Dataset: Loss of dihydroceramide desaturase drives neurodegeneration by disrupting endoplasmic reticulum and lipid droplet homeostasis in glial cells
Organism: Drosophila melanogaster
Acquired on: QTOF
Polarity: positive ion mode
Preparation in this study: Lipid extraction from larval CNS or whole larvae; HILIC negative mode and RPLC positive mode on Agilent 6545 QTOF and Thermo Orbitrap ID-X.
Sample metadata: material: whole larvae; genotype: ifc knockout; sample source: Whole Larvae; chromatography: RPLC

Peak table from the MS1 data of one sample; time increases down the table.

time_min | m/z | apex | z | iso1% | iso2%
3.73 | 270.279 | 1.3e3 | - | - | -
3.74 | 445.364 | 8.9e3 | 1 | 26 | -
3.74 | 347.251 | 1.3e3 | - | - | -
3.74 | 311.258 | 2.5e3 | - | - | -
3.74 | 170.118 | 1.4e3 | - | - | -
3.74 | 586.149 | 1.4e3 | - | - | -
3.75 | 127.073 | 4.6e3 | - | - | -
3.75 | 466.337 | 1.8e3 | - | - | -
3.78 | 340.319 | 1.6e3 | - | - | -
3.79 | 368.292 | 2.4e3 | - | - | -
3.79 | 267.172 | 2.5e3 | - | - | -
3.80 | 418.307 | 3.9e3 | 1 | 29 | -
3.81 | 258.279 | 2.3e3 | 1 | 25 | -
3.82 | 516.307 | 3.5e3 | 1 | 37 | -
3.83 | 129.102 | 1.4e3 | - | - | -
3.84 | 572.861 | 3.8e3 | - | - | -
3.85 | 550.879 | 4.1e3 | - | - | -
3.85 | 318.300 | 3.2e3 | 1 | 24 | -
3.85 | 383.327 | 2.0e3 | - | - | -
3.86 | 566.847 | 1.4e3 | - | - | -
3.88 | 468.389 | 2.0e3 | 1 | 31 | -
3.88 | 641.365 | 2.0e3 | - | - | -
3.88 | 390.883 | 1.8e3 | - | - | -
3.88 | 726.843 | 1.6e3 | - | - | -
3.90 | 355.242 | 3.2e3 | - | - | -
3.91 | 748.823 | 2.5e3 | - | - | -
3.92 | 556.441 | 2.3e3 | 1 | 27 | -
3.92 | 512.415 | 2.0e3 | - | - | -
3.92 | 636.398 | 1.3e3 | 1 | 55 | -
3.93 | 680.424 | 1.4e3 | - | - | -
3.93 | 369.257 | 3.7e3 | - | - | -
3.94 | 455.385 | 2.2e3 | - | - | -
3.94 | 581.365 | 1.5e3 | 1 | 43 | -
3.94 | 600.467 | 1.4e3 | 1 | 59 | -
3.96 | 597.340 | 1.9e3 | 1 | 41 | -
3.97 | 578.185 | 1.7e3 | 1 | 29 | -
3.97 | 559.384 | 1.4e3 | - | - | -
3.98 | 417.331 | 4.9e3 | - | - | -
3.98 | 340.248 | 1.4e3 | - | - | -
3.98 | 431.348 | 8.0e3 | 1 | 25 | -
3.98 | 148.061 | 7.4e3 | 1 | 13 | -
3.98 | 102.056 | 2.8e3 | - | - | -
3.98 | 556.202 | 1.7e3 | 1 | 37 | -
3.98 | 515.423 | 1.5e3 | - | - | -
3.99 | 411.358 | 5.9e3 | 1 | 30 | -
3.99 | 416.312 | 5.1e3 | - | - | -
3.99 | 473.322 | 4.4e3 | 1 | 36 | -
3.99 | 715.510 | 2.5e3 | 1 | 47 | -
3.99 | 754.148 | 1.6e3 | - | - | -
4.00 | 482.324 | 1.4e3 | - | - | -
4.00 | 284.331 | 1.3e3 | - | - | -
4.01 | 279.159 | 4.8e3 | 1 | 19 | -
4.01 | 205.087 | 1.5e3 | - | - | -
4.02 | 149.024 | 9.4e3 | 1 | 11 | -
4.02 | 311.258 | 1.9e3 | - | - | -
4.02 | 650.222 | 1.8e3 | 1 | 31 | -
4.03 | 484.384 | 8.6e3 | 1 | 30 | 9
4.03 | 474.259 | 2.5e3 | 1 | 36 | -
4.03 | 162.113 | 1.5e3 | - | - | -
4.03 | 301.142 | 1.3e3 | - | - | -
4.03 | 515.358 | 2.9e3 | 1 | 31 | -
4.03 | 537.339 | 2.4e3 | 1 | 28 | -
4.03 | 553.313 | 2.3e3 | 1 | 42 | -
4.04 | 85.076 | 3.0e3 | - | - | -
4.05 | 111.055 | 1.3e3 | - | - | -
4.08 | 122.054 | 2.8e3 | - | - | -
4.10 | 374.915 | 4.9e3 | - | - | -
4.10 | 652.426 | 4.3e3 | 1 | 36 | 13
4.11 | 440.358 | 7.6e3 | 1 | 28 | -
4.12 | 471.332 | 4.7e3 | 1 | 36 | -
4.13 | 493.314 | 5.6e3 | - | - | -
4.13 | 509.288 | 3.3e3 | 1 | 31 | 16
4.15 | 370.260 | 3.0e3 | 1 | 28 | -
4.18 | 379.306 | 1.7e3 | - | - | -
4.18 | 93.040 | 1.3e3 | - | - | -
4.18 | 427.306 | 8.7e3 | 1 | 30 | -
4.18 | 465.261 | 4.3e3 | - | - | -
4.18 | 514.410 | 2.7e3 | - | - | -
4.18 | 502.317 | 1.8e3 | 1 | 31 | -
4.19 | 528.426 | 3.3e3 | - | - | -
4.19 | 315.181 | 2.6e3 | 1 | 25 | -
4.19 | 529.435 | 2.2e3 | - | - | -
4.19 | 111.072 | 1.3e3 | - | - | -
4.21 | 466.265 | 1.4e3 | - | - | -
4.22 | 478.293 | 6.5e3 | - | - | -
4.23 | 556.297 | 1.6e3 | - | - | -
4.23 | 573.304 | 2.6e3 | 1 | 26 | -
4.24 | 479.296 | 2.1e3 | 1 | 36 | -
4.24 | 131.962 | 1.8e3 | - | - | -
4.25 | 555.293 | 4.9e3 | - | - | -
4.25 | 441.333 | 1.8e3 | - | - | -
4.26 | 470.384 | 8.3e3 | 1 | 33 | 7
4.26 | 484.400 | 8.1e3 | 1 | 34 | 10
4.26 | 271.154 | 6.1e3 | 1 | 26 | -
4.26 | 335.279 | 5.3e3 | 1 | 22 | -
4.26 | 421.235 | 3.1e3 | 1 | 32 | -
4.26 | 195.123 | 1.8e3 | - | - | -
4.26 | 422.384 | 1.3e3 | - | - | -
4.27 | 482.324 | 4.8e3 | 1 | 37 | -
4.27 | 621.301 | 2.2e3 | 1 | 36 | -
